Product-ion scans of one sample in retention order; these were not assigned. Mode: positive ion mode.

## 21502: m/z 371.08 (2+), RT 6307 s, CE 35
Peak	m/z	Intensity [%]
1	144.801	9
2	280.396	4
3	281.148	42
4	289.999	100
5	290.708	5
6	353.158	4
7	362.086	57
8	398.963	6
9	458.996	8
10	470.976	4
11	488.887	34
12	519.005	16
13	561.018	8
14	579.018	24

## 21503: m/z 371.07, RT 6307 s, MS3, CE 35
Peak	m/z	Intensity [%]
1	126.710	4
2	144.778	6
3	209.064	6
4	227.234	3
5	281.198	12
6	289.383	3
7	290.036	100
8	308.980	3
9	327.280	3
10	356.810	2
11	362.106	36

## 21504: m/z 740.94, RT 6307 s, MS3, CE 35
Peak	m/z	Intensity [%]
1	250.368	100
2	362.300	58

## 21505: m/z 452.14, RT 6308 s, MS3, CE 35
Peak	m/z	Intensity [%]
1	271.972	10
2	288.677	13
3	290.091	44
4	362.276	72
5	371.083	100
6	399.291	47
7	443.092	20

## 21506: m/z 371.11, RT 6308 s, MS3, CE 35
Peak	m/z	Intensity [%]
1	290.056	100
2	362.060	18

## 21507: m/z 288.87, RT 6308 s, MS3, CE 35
Peak	m/z	Intensity [%]
1	134.977	2
2	145.234	2
3	185.838	4
4	197.866	3
5	202.839	2
6	209.834	5
7	210.991	6
8	228.726	68
9	230.296	2
10	240.349	8
11	240.973	100
12	253.226	3
13	258.664	17
14	270.974	14

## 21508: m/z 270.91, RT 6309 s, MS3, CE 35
Peak	m/z	Intensity [%]
1	180.991	34
2	185.948	87
3	187.072	64
4	193.116	57
5	199.010	72
6	212.055	44
7	224.995	37
8	225.880	40
9	232.107	57
10	234.979	77
11	241.053	100
12	241.823	52
13	253.006	71
14	255.855	47

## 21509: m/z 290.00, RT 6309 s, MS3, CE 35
Peak	m/z	Intensity [%]
1	98.975	4
2	126.875	6
3	145.019	5
4	162.914	2
5	200.055	27
6	209.020	100
7	221.884	5
8	230.200	9
9	242.167	6
10	245.096	21
11	260.163	16
12	263.039	9
13	279.020	6
14	281.003	73

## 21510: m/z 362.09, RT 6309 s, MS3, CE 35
Peak	m/z	Intensity [%]
1	226.748	18
2	280.274	24
3	281.092	100
4	352.684	37

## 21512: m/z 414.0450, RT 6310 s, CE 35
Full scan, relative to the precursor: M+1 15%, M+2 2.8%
Peak	m/z	Intensity [%]
1	294.047	4
2	306.077	3
3	324.062	100
4	377.957	2
5	396.110	11

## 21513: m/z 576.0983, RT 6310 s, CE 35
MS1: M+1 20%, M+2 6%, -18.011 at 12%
Peak	m/z	Intensity [%]
1	275.998	3
2	324.002	3
3	378.120	5
4	396.066	27
5	413.685	11
6	432.764	5
7	456.221	20
8	486.034	100
9	487.497	2
10	499.349	2
11	528.185	3
12	540.071	6
13	557.893	17
14	561.739	6

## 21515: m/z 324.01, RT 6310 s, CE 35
Peak	m/z	Intensity [%]
1	185.887	7
2	203.814	4
3	215.949	3
4	227.828	5
5	233.961	67
6	239.858	9
7	251.979	9
8	257.947	5
9	268.221	9
10	269.972	13
11	278.910	2
12	288.000	100
13	294.050	3
14	306.074	41

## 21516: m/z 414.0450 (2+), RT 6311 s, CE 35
Peak	m/z	Intensity [%]
1	294.911	8
2	299.910	4
3	306.136	2
4	307.075	2
5	324.046	37
6	324.992	100
7	333.213	2
8	343.027	2
9	355.268	1
10	373.786	2
11	379.113	4
12	384.979	5
13	396.526	5
14	397.165	14

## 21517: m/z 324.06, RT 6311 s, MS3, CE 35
Peak	m/z	Intensity [%]
1	185.964	5
2	197.987	3
3	203.867	5
4	210.018	1
5	215.877	4
6	227.886	5
7	233.989	63
8	239.801	10
9	251.970	4
10	257.839	7
11	264.013	2
12	269.960	16
13	287.940	100
14	305.962	46

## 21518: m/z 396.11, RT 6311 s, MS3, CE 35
Peak	m/z	Intensity [%]
1	215.872	7
2	270.125	3
3	283.487	6
4	287.843	3
5	290.167	3
6	294.226	9
7	306.019	88
8	329.758	5
9	341.459	16
10	342.343	2
11	347.943	6
12	365.933	39
13	368.333	5
14	377.953	100

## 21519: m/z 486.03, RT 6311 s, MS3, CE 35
Peak	m/z	Intensity [%]
1	257.948	17
2	272.075	6
3	276.242	17
4	287.938	38
5	293.965	13
6	305.931	100
7	323.953	73
8	329.688	4
9	336.827	26
10	366.259	14
11	377.803	4
12	396.158	42
13	397.202	9
14	467.775	41

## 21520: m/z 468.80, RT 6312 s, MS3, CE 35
Peak	m/z	Intensity [%]
1	330.900	11
2	408.863	25
3	420.841	100
4	450.547	7
5	451.147	15

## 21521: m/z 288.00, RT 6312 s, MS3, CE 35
Peak	m/z	Intensity [%]
1	185.854	4
2	195.965	1
3	210.011	11
4	211.942	2
5	227.939	76
6	229.995	3
7	239.870	100
8	256.872	2
9	257.796	20
10	269.898	23

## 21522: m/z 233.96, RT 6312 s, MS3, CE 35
Peak	m/z	Intensity [%]
1	174.044	7
2	185.940	46
3	197.968	1
4	203.918	79
5	216.005	100
6	224.812	1

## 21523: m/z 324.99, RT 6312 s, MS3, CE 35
Peak	m/z	Intensity [%]
1	185.784	4
2	186.824	3
3	205.048	1
4	216.929	2
5	228.826	5
6	233.995	10
7	234.897	41
8	241.002	6
9	258.863	3
10	270.901	21
11	288.903	100
12	289.528	2
13	294.889	6
14	307.036	37

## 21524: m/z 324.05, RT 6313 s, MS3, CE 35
Peak	m/z	Intensity [%]
1	185.803	4
2	215.916	7
3	233.970	57
4	239.997	10
5	264.138	3
6	269.854	7
7	288.031	100
8	305.929	46

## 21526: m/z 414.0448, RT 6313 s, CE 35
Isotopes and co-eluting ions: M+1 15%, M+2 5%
Peak	m/z	Intensity [%]
1	294.050	5
2	305.970	2
3	323.993	100
4	377.832	2
5	395.993	12

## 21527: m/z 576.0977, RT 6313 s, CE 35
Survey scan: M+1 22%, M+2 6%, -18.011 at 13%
Peak	m/z	Intensity [%]
1	237.906	4
2	294.145	4
3	377.952	3
4	395.940	11
5	413.979	18
6	456.042	14
7	468.224	12
8	486.174	100
9	528.242	4
10	534.507	5
11	539.989	4
12	546.045	6
13	557.998	24
14	566.375	3

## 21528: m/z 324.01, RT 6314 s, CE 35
Peak	m/z	Intensity [%]
1	185.914	8
2	203.899	4
3	215.976	4
4	227.951	5
5	233.991	75
6	239.921	11
7	252.024	9
8	257.815	7
9	263.946	3
10	268.201	9
11	269.887	15
12	287.993	100
13	294.034	3
14	306.033	43

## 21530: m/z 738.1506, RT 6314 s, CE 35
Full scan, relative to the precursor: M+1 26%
Peak	m/z	Intensity [%]
1	365.818	19
2	396.136	44
3	438.235	14
4	456.067	69
5	468.105	11
6	486.191	79
7	557.896	53
8	575.986	17
9	607.409	8
10	629.874	8
11	648.070	100
12	678.211	9
13	679.961	9
14	719.832	24

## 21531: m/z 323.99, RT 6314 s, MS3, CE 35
Peak	m/z	Intensity [%]
1	185.997	5
2	197.983	1
3	203.745	3
4	215.811	2
5	227.994	5
6	233.967	66
7	239.947	10
8	252.004	4
9	257.697	6
10	264.036	2
11	269.470	3
12	270.102	14
13	287.886	100
14	306.021	52

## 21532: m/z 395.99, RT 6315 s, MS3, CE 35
Peak	m/z	Intensity [%]
1	263.853	4
2	264.581	10
3	276.205	6
4	306.077	100
5	329.982	17
6	358.039	22
7	359.887	13
8	377.795	61

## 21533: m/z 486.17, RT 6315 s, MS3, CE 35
Peak	m/z	Intensity [%]
1	186.043	35
2	197.883	30
3	213.181	15
4	233.963	31
5	275.930	20
6	287.836	18
7	293.923	14
8	306.037	75
9	324.174	68
10	359.794	15
11	377.959	66
12	395.957	47
13	455.637	30
14	467.917	100

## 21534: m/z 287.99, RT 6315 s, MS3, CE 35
Peak	m/z	Intensity [%]
1	185.880	1
2	209.931	11
3	211.997	6
4	215.997	1
5	227.839	59
6	229.965	2
7	231.867	2
8	239.871	100
9	241.681	1
10	257.626	20
11	270.006	23

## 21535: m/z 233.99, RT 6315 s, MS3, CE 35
Peak	m/z	Intensity [%]
1	170.022	1
2	172.820	1
3	173.840	9
4	175.892	2
5	181.549	1
6	185.896	58
7	188.822	2
8	197.789	3
9	203.869	53
10	215.921	100

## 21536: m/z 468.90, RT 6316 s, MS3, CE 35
Peak	m/z	Intensity [%]
1	354.933	32
2	360.597	7
3	390.808	21
4	402.840	7
5	408.834	26
6	420.577	12
7	450.888	100

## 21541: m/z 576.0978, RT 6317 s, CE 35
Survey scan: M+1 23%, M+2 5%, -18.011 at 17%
Peak	m/z	Intensity [%]
1	276.099	5
2	305.979	6
3	307.034	7
4	377.901	5
5	395.973	42
6	413.829	17
7	435.683	3
8	456.127	20
9	486.116	100
10	516.555	5
11	546.045	10
12	557.995	15
13	564.158	11
14	567.261	5

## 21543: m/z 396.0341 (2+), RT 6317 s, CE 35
Peak	m/z	Intensity [%]
1	215.973	16
2	233.890	64
3	276.078	71
4	293.990	16
5	305.967	100
6	306.950	11
7	318.036	10
8	329.812	8
9	335.901	57
10	337.018	10
11	350.960	16
12	360.142	11
13	366.120	21
14	377.993	88

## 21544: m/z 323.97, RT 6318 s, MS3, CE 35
Peak	m/z	Intensity [%]
1	185.953	4
2	198.016	2
3	203.742	3
4	211.841	2
5	215.930	2
6	227.929	6
7	234.006	55
8	239.947	5
9	246.882	1
10	251.843	6
11	257.981	8
12	270.050	14
13	287.926	100
14	305.975	41

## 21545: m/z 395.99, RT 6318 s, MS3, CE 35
Peak	m/z	Intensity [%]
1	276.034	61
2	306.092	64
3	359.910	89
4	365.755	96
5	378.235	100

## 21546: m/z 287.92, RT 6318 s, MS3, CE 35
Peak	m/z	Intensity [%]
1	185.894	3
2	209.927	14
3	211.996	4
4	227.923	62
5	230.038	1
6	239.890	100
7	256.390	3
8	257.737	20
9	269.861	23

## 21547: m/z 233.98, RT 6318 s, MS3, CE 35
Peak	m/z	Intensity [%]
1	173.921	5
2	185.979	54
3	197.946	1
4	203.871	49
5	216.007	100

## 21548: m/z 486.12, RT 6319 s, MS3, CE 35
Peak	m/z	Intensity [%]
1	198.251	11
2	215.912	10
3	228.130	20
4	234.289	13
5	293.889	16
6	306.191	20
7	323.971	44
8	341.797	18
9	366.696	18
10	378.357	18
11	396.014	100
12	396.874	44
13	398.011	7
14	468.282	85

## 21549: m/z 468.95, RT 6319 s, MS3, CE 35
Peak	m/z	Intensity [%]
1	360.971	5
2	378.696	45
3	408.882	41
4	420.839	71
5	438.897	11
6	450.740	100

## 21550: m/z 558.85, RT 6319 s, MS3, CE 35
Peak	m/z	Intensity [%]
1	351.155	100
2	360.966	35

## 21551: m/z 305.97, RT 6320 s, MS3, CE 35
Peak	m/z	Intensity [%]
1	198.115	10
2	204.128	8
3	210.019	6
4	212.080	13
5	227.829	31
6	234.038	10
7	234.706	5
8	239.868	33
9	252.084	12
10	258.136	22
11	261.000	20
12	269.994	21
13	275.986	40
14	288.019	100

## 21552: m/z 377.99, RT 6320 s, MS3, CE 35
Peak	m/z	Intensity [%]
1	216.065	13
2	234.241	14
3	240.103	9
4	270.000	8
5	276.052	100
6	294.009	10
7	317.956	13
8	319.024	6
9	329.917	40
10	341.379	6
11	342.077	14
12	347.958	24
13	359.321	11
14	360.026	41

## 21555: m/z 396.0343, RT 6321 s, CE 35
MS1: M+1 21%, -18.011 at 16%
Peak	m/z	Intensity [%]
1	215.913	12
2	234.039	65
3	276.015	79
4	288.039	10
5	294.129	17
6	305.985	100
7	335.985	42
8	336.985	16
9	341.974	8
10	350.981	15
11	352.094	7
12	360.014	8
13	366.149	22
14	378.027	87

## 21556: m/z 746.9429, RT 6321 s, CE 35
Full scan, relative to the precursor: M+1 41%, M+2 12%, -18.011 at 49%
Peak	m/z	Intensity [%]
1	472.442	18
2	532.746	25
3	555.168	53
4	566.830	40
5	593.060	33
6	604.504	16
7	634.886	100
8	640.698	35
9	666.004	74
10	728.783	30

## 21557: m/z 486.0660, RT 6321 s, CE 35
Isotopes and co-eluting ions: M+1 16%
Peak	m/z	Intensity [%]
1	233.987	33
2	270.024	10
3	275.934	22
4	287.870	34
5	293.947	9
6	305.965	51
7	323.980	45
8	336.965	8
9	365.932	9
10	378.058	29
11	395.972	100
12	396.938	13
13	409.179	16
14	468.068	56

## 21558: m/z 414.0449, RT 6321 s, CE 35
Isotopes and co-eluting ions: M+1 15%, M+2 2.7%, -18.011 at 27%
Peak	m/z	Intensity [%]
1	295.060	6
2	324.124	29
3	325.135	100
4	355.119	4
5	357.071	6
6	366.839	9
7	382.153	5
8	384.764	15
9	391.703	8
10	394.233	5
11	396.366	16
12	396.971	24
13	399.254	5
14	405.936	12

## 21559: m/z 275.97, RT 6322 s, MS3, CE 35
Peak	m/z	Intensity [%]
1	169.987	38
2	173.914	84
3	181.949	23
4	185.967	8
5	197.883	64
6	199.919	89
7	203.973	20
8	209.996	46
9	215.822	45
10	217.802	19
11	227.930	100
12	240.040	16
13	245.916	25
14	257.968	92

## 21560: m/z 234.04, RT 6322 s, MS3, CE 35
Peak	m/z	Intensity [%]
1	157.982	2
2	173.909	7
3	186.007	2
4	197.950	1
5	203.878	11
6	215.956	100

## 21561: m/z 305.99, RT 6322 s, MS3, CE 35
Peak	m/z	Intensity [%]
1	185.803	4
2	197.816	7
3	200.076	2
4	204.054	3
5	209.967	4
6	227.839	9
7	229.972	6
8	233.969	9
9	239.889	19
10	246.037	4
11	257.660	11
12	270.055	16
13	276.038	100
14	287.963	53

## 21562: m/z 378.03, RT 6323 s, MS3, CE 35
Peak	m/z	Intensity [%]
1	173.875	4
2	198.165	15
3	203.923	8
4	233.983	20
5	252.114	12
6	276.080	100
7	287.998	13
8	305.897	15
9	319.045	29
10	322.115	16
11	330.277	9
12	342.058	10
13	348.358	31
14	360.043	58

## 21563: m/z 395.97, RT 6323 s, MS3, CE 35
Peak	m/z	Intensity [%]
1	216.118	16
2	233.925	67
3	276.031	92
4	294.058	11
5	306.089	100
6	317.990	19
7	334.030	7
8	336.167	45
9	337.438	21
10	344.117	7
11	348.022	20
12	351.101	9
13	366.080	11
14	377.954	70

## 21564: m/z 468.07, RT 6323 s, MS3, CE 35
Peak	m/z	Intensity [%]
1	174.931	21
2	239.911	14
3	255.867	11
4	269.923	25
5	287.971	99
6	293.935	15
7	299.514	11
8	305.861	100
9	330.067	14
10	378.147	30
11	378.764	11
12	380.422	36
13	390.024	10
14	396.238	39

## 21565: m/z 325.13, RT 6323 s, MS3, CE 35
Peak	m/z	Intensity [%]
1	186.850	6
2	234.005	26
3	234.967	98
4	241.155	16
5	253.130	2
6	258.096	4
7	270.896	21
8	280.759	2
9	288.995	100
10	307.018	22

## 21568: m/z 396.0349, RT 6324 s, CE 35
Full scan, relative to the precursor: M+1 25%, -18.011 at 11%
Peak	m/z	Intensity [%]
1	215.994	17
2	233.990	71
3	275.955	75
4	288.074	9
5	294.002	12
6	305.976	100
7	318.027	8
8	336.008	60
9	336.902	19
10	338.063	8
11	351.291	13
12	359.991	12
13	365.956	26
14	377.936	92

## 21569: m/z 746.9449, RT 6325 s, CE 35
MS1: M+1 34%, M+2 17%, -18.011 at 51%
Peak	m/z	Intensity [%]
1	545.797	47
2	554.836	13
3	566.914	55
4	605.133	96
5	611.090	29
6	659.022	88
7	681.042	18
8	684.539	100
9	700.485	21
10	701.299	38
11	710.864	100
12	712.862	17
13	717.238	14
14	728.908	54

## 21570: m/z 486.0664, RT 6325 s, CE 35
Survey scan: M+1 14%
Peak	m/z	Intensity [%]
1	234.042	25
2	276.081	14
3	288.033	22
4	293.903	9
5	306.072	30
6	323.984	33
7	348.099	5
8	366.143	5
9	377.979	17
10	396.032	100
11	396.971	6
12	409.147	11
13	463.056	6
14	468.193	49

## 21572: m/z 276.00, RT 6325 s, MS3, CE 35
Peak	m/z	Intensity [%]
1	169.859	41
2	173.875	100
3	181.985	13
4	197.921	69
5	199.799	89
6	203.946	18
7	209.971	42
8	215.950	32
9	216.997	14
10	217.971	15
11	227.881	100
12	240.022	23
13	246.000	31
14	257.998	92

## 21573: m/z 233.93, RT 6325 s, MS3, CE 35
Peak	m/z	Intensity [%]
1	157.675	2
2	173.877	11
3	185.876	10
4	198.050	2
5	216.035	100
6	219.051	2

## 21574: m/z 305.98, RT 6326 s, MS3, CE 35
Peak	m/z	Intensity [%]
1	164.205	4
2	174.027	3
3	185.851	7
4	196.011	5
5	198.019	3
6	203.976	14
7	214.063	3
8	239.998	20
9	257.807	31
10	270.038	18
11	275.410	3
12	276.113	100
13	287.989	88
14	296.536	6

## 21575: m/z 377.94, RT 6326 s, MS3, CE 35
Peak	m/z	Intensity [%]
1	203.842	25
2	211.850	24
3	257.988	6
4	269.892	7
5	275.930	86
6	300.134	14
7	312.005	18
8	318.277	35
9	329.764	100
10	331.824	38
11	342.213	37
12	359.900	92

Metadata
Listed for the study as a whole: food metagenome, blank sample
Mass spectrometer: LTQ-FT (Thermo Fisher Scientific)
This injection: food: Honey; organism: food metagenome
Data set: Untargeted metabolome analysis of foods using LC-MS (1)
